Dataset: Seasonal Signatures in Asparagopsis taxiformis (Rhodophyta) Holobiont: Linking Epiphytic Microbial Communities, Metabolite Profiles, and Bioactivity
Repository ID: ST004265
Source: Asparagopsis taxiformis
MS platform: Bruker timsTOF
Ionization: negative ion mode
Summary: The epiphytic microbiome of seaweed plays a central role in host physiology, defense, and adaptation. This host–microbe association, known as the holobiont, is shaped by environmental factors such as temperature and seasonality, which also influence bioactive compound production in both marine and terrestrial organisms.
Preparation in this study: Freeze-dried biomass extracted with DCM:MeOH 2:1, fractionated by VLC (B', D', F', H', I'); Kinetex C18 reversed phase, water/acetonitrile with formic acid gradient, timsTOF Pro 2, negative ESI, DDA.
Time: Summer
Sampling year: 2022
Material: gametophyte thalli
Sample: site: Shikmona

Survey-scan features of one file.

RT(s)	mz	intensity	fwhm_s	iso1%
493	550.9086	1.5e3	5	-
493	774.5510	1.4e3	10	-
494	637.0301	3.7e3	5	-
494	678.6207	3.3e3	7	-
494	770.5521	1.8e3	8	-
494	469.2380	1.4e3	38	-
495	329.2121	6.3e3	6	-
495	666.0599	4.7e3	6	-
495	676.6222	3.0e3	5	-
495	443.1417	2.1e3	45	-
495	680.6181	2.0e3	5	-
495	776.5535	1.7e3	5	-
497	311.2593	2.6e3	9	-
497	325.2750	2.1e3	27	-
498	652.5291	5.2e3	6	-
498	650.5317	4.1e3	6	-
498	654.5262	3.3e3	8	-
500	648.7908	5.1e3	5	-
500	485.0731	3.4e3	10	-
500	384.7578	2.7e3	12	-
500	382.7600	2.6e3	8	-
500	134.9732	1.5e3	72	-
501	323.0659	3.9e3	5	-
501	184.8639	3.5e3	18	-
501	435.2757	2.3e3	7	-
501	433.3331	2.3e3	7	-
502	639.0452	4.2e3	7	-
502	483.1382	3.4e3	10	-
502	337.2385	3.1e3	10	-
502	641.0444	2.2e3	7	-
502	210.8876	1.8e3	7	-
504	164.9194	2.9e3	15	-
504	535.1709	2.2e3	7	-
504	345.2832	1.5e3	25	-
504	276.7995	1.2e3	15	-
505	361.1917	6.0e3	6	-
505	385.2363	5.3e3	6	-
505	371.2207	4.9e3	7	-
505	205.1963	4.2e3	6	-
505	609.4383	3.4e3	6	-
505	461.1560	3.2e3	10	-
505	365.2111	2.9e3	7	-
505	633.5285	2.7e3	7	-
505	341.2705	1.9e3	9	-
505	383.1734	1.7e3	7	-
505	457.3176	1.7e3	17	-
505	221.0678	1.3e3	7	-
505	332.2963	1.3e3	7	-
507	363.1883	2.4e3	6	-
507	756.5318	2.4e3	8	-
508	510.7252	2.2e3	11	-
508	758.5296	1.8e3	6	-
508	271.2280	1.3e3	40	-
510	635.2818	5.7e3	9	-
510	471.3332	3.2e3	16	-
511	351.3266	2.3e3	31	-
511	489.2685	1.8e3	33	-
513	804.4774	4.8e3	8	-
513	798.4832	4.7e3	8	-
513	291.2332	3.1e3	13	-
513	327.1788	1.3e3	12	-
515	341.3071	2.8e3	7	-
515	343.2678	2.3e3	104	-
518	508.7259	2.8e3	15	-
518	506.7267	2.2e3	13	-
518	465.2245	2.1e3	61	-
518	285.2631	1.5e3	36	-
520	636.8263	6.3e3	10	-
521	219.1393	5.6e3	9	-
521	207.0664	5.3e3	9	-
521	525.3432	2.9e3	26	-
521	361.2753	2.0e3	14	-
521	339.2907	1.8e3	7	-
521	172.9581	1.7e3	67	-
523	330.8979	5.6e3	7	-
523	286.7398	4.8e3	9	-
523	429.2472	3.0e3	61	-
523	672.8031	1.7e3	14	-
523	469.2322	1.4e3	33	-
525	307.1956	5.8e3	34	-
525	501.0828	5.1e3	9	-
525	334.8934	4.8e3	7	-
525	487.0881	3.9e3	9	-
525	465.1057	3.7e3	7	-
525	127.0014	1.3e3	14	-
527	503.0799	3.2e3	9	-
527	481.3315	3.0e3	7	-
527	365.2178	2.6e3	22	-
527	522.3835	1.9e3	18	-
529	319.2280	3.7e3	9	-
529	437.2914	2.2e3	9	-
529	456.2701	2.1e3	42	-
529	510.7402	2.1e3	18	-
529	405.0367	2.1e3	32	-
530	534.3027	6.9e3	5	-
530	317.2489	6.2e3	9	-
530	428.3386	5.1e3	9	-
530	350.3067	4.7e3	16	-
530	368.3170	2.3e3	7	-
530	305.0033	2.0e3	48	-
532	467.2317	5.1e3	67	-
532	423.0274	1.7e3	44	-
532	345.0161	1.4e3	30	-
534	672.2931	6.6e3	24	30
534	485.3482	5.1e3	20	30
534	476.2759	4.6e3	47	33
534	681.3217	3.8e3	40	-
534	677.2761	1.9e3	70	-
535	439.1722	5.6e3	9	-
535	256.0981	5.0e3	9	-
535	255.1669	4.6e3	9	-
535	496.2821	3.8e3	51	39
535	353.1845	2.2e3	7	-
535	641.3062	1.9e3	44	-
535	523.2171	1.7e3	25	-
537	658.2775	6.6e3	23	44
537	255.8136	6.3e3	7	-
537	255.7735	6.3e3	7	-
537	255.8247	6.2e3	7	-
537	256.1786	5.7e3	7	-
537	293.2487	5.6e3	7	-
537	255.9151	5.6e3	7	-
537	355.2124	5.4e3	9	-
537	256.1386	5.3e3	7	-
537	621.4049	4.7e3	9	45
537	238.9125	4.4e3	46	-
537	489.1896	3.3e3	74	-
537	373.2029	3.1e3	10	-
537	273.2438	3.0e3	7	-
537	256.8465	2.7e3	11	-
537	315.1893	2.6e3	9	-
537	495.3175	2.5e3	10	-
537	353.2149	2.1e3	7	-
537	525.2116	2.0e3	78	-
537	678.2771	1.9e3	39	-
537	176.9493	1.8e3	7	-
537	425.1856	1.6e3	48	-
537	391.0220	1.5e3	9	-
537	554.6939	1.1e3	20	-
539	411.2576	2.8e3	91	-
539	313.2376	2.5e3	7	-
539	332.2960	1.8e3	34	-
539	236.1056	1.6e3	23	-
539	482.8632	1.6e3	9	-
539	383.1748	1.5e3	54	-
539	521.2195	1.5e3	30	-
539	527.2069	1.3e3	11	-
541	377.3011	2.8e3	12	-
541	536.2952	1.6e3	29	-
543	154.9475	1.8e3	67	-
543	116.9724	1.3e3	16	-
543	294.1798	1.1e3	12	-
544	411.1699	2.5e3	35	-
544	605.4786	2.2e3	103	-
544	468.2345	1.9e3	41	-
546	633.5286	5.5e3	11	-
546	465.3375	3.7e3	31	39
548	353.3064	5.2e3	13	-
548	321.2416	4.5e3	9	-
550	349.2367	6.6e3	9	-
550	138.9402	6.0e3	18	-
550	140.9382	5.9e3	18	-
550	339.2073	5.3e3	11	-
550	755.6407	4.5e3	11	59
550	689.5208	4.2e3	11	-
550	587.4537	3.8e3	9	-
550	477.3588	3.5e3	11	-
550	363.2515	3.4e3	9	-
550	815.5884	1.4e3	34	-
552	434.2460	3.9e3	7	-
552	468.2275	3.5e3	7	-
552	403.2884	1.9e3	64	-
552	471.2248	1.9e3	31	-
553	487.1920	3.2e3	65	-
553	461.3621	2.4e3	38	-
553	176.9494	1.4e3	19	-
555	355.2859	3.2e3	9	-
555	888.5761	2.4e3	32	60
555	241.1446	2.0e3	8	-
555	165.1289	1.5e3	8	-
557	460.3456	3.3e3	8	-
557	458.6729	1.7e3	21	-
557	462.6697	1.5e3	11	-
557	874.5599	1.2e3	11	-
559	469.2876	4.1e3	69	-
559	591.4632	3.4e3	52	42
559	455.2722	2.9e3	54	-
559	237.9157	1.6e3	21	-
559	491.1886	1.1e3	15	-
561	343.1919	6.5e3	9	-
561	447.2366	4.0e3	58	-
563	172.9107	3.6e3	30	-
563	345.2827	2.3e3	62	-
563	713.4377	2.3e3	9	-
563	495.3147	1.6e3	15	-
563	642.5233	1.5e3	15	-
563	654.3013	1.5e3	13	-
563	141.0172	1.4e3	23	-
565	299.0271	3.1e3	11	-
565	256.8463	1.6e3	8	-
